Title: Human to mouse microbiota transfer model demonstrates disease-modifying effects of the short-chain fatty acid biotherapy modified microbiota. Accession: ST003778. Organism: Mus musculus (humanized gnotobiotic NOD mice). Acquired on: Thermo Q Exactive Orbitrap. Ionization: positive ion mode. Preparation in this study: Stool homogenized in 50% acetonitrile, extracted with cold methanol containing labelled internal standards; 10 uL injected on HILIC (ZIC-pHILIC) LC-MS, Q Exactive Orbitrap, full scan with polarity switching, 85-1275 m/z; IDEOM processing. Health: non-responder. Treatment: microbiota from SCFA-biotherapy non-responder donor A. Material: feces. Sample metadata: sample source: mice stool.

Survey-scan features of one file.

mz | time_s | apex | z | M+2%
400.219 | 783 | 1.3e6 | - | -
188.103 | 784 | 4.2e6 | - | -
282.120 | 784 | 3.9e6 | - | -
323.064 | 784 | 3.3e6 | - | -
298.102 | 784 | 2.9e6 | - | -
348.145 | 784 | 2.9e6 | - | -
254.124 | 784 | 1.5e6 | - | -
314.183 | 784 | 1.2e6 | - | -
277.123 | 785 | 5.3e6 | - | -
203.103 | 785 | 3.0e6 | - | -
388.136 | 785 | 1.8e6 | - | -
123.044 | 785 | 1.6e6 | - | -
135.085 | 785 | 1.2e6 | - | -
400.172 | 786 | 1.8e6 | - | -
397.161 | 786 | 1.1e6 | - | -
302.087 | 787 | 2.6e6 | - | -
260.149 | 788 | 4.3e6 | - | -
316.138 | 788 | 1.4e6 | - | -
225.038 | 789 | 2.9e6 | - | -
300.121 | 789 | 1.5e6 | - | -
390.107 | 789 | 1.3e6 | - | -
358.181 | 790 | 1.3e6 | - | -
336.091 | 791 | 2.2e6 | - | -
197.091 | 791 | 2.0e6 | - | -
415.171 | 791 | 1.8e6 | - | -
430.157 | 791 | 1.8e6 | - | -
215.064 | 792 | 4.2e6 | - | -
244.118 | 792 | 2.9e6 | - | -
314.144 | 792 | 1.1e6 | - | -
247.129 | 793 | 4.7e6 | - | -
286.176 | 793 | 1.1e6 | - | -
193.083 | 793 | 2.5e6 | - | -
188.036 | 793 | 1.9e6 | - | -
172.067 | 793 | 1.6e6 | - | -
353.171 | 793 | 1.1e6 | - | -
410.194 | 793 | 1.1e6 | - | -
187.072 | 794 | 1.7e6 | - | -
212.060 | 794 | 1.3e6 | - | -
274.188 | 795 | 5.5e6 | - | -
190.119 | 796 | 4.9e6 | - | -
239.151 | 796 | 2.3e6 | - | -
280.212 | 796 | 1.4e6 | - | -
124.040 | 796 | 1.1e6 | - | -
287.124 | 797 | 5.4e6 | - | -
301.103 | 797 | 2.1e6 | - | -
394.171 | 797 | 1.2e6 | - | -
203.140 | 798 | 4.2e6 | - | -
301.152 | 798 | 2.8e6 | - | -
279.134 | 798 | 1.1e6 | - | -
290.150 | 799 | 1.7e6 | - | -
208.181 | 799 | 1.3e6 | - | -
329.147 | 799 | 1.2e6 | - | -
380.182 | 800 | 5.0e6 | - | -
363.159 | 800 | 1.9e6 | - | -
222.134 | 800 | 1.4e6 | - | -
256.093 | 801 | 1.6e6 | - | -
267.135 | 802 | 3.9e6 | 1 | -
464.254 | 802 | 2.0e6 | - | -
217.155 | 802 | 1.5e6 | - | -
374.240 | 802 | 1.4e6 | - | -
233.064 | 802 | 1.2e6 | - | -
246.182 | 803 | 5.8e6 | - | -
194.103 | 803 | 5.1e6 | - | -
374.144 | 803 | 2.0e6 | - | -
351.130 | 803 | 1.4e6 | - | -
401.167 | 803 | 1.2e6 | - | -
211.606 | 803 | 1.2e6 | - | -
332.096 | 803 | 3.2e6 | - | -
246.134 | 803 | 2.5e6 | - | -
296.099 | 803 | 2.2e6 | - | -
362.144 | 803 | 2.1e6 | - | -
401.204 | 803 | 2.0e6 | - | -
302.122 | 803 | 1.5e6 | - | -
381.186 | 803 | 1.2e6 | - | -
192.124 | 804 | 1.5e6 | - | -
339.155 | 805 | 1.8e6 | - | -
429.145 | 805 | 1.2e6 | - | -
289.139 | 807 | 3.3e6 | - | -
319.150 | 807 | 2.5e6 | - | -
281.112 | 807 | 1.8e6 | - | -
262.069 | 807 | 1.1e6 | - | -
326.146 | 808 | 3.1e6 | - | -
351.158 | 809 | 3.4e6 | - | -
255.146 | 809 | 2.2e6 | - | -
355.186 | 809 | 1.7e6 | - | -
348.099 | 809 | 1.4e6 | - | -
149.129 | 809 | 1.3e6 | - | -
399.261 | 809 | 1.3e6 | - | -
396.187 | 809 | 1.1e6 | - | -
323.183 | 810 | 2.9e6 | 1 | -
354.203 | 810 | 1.2e6 | - | -
436.193 | 810 | 1.1e6 | - | -
402.151 | 811 | 3.2e6 | - | -
260.161 | 811 | 2.5e6 | - | -
287.143 | 811 | 2.3e6 | - | -
335.145 | 811 | 2.2e6 | - | -
292.154 | 811 | 1.7e6 | - | -
347.157 | 811 | 1.4e6 | - | -
211.058 | 812 | 3.6e6 | - | -
189.124 | 812 | 2.3e6 | - | -
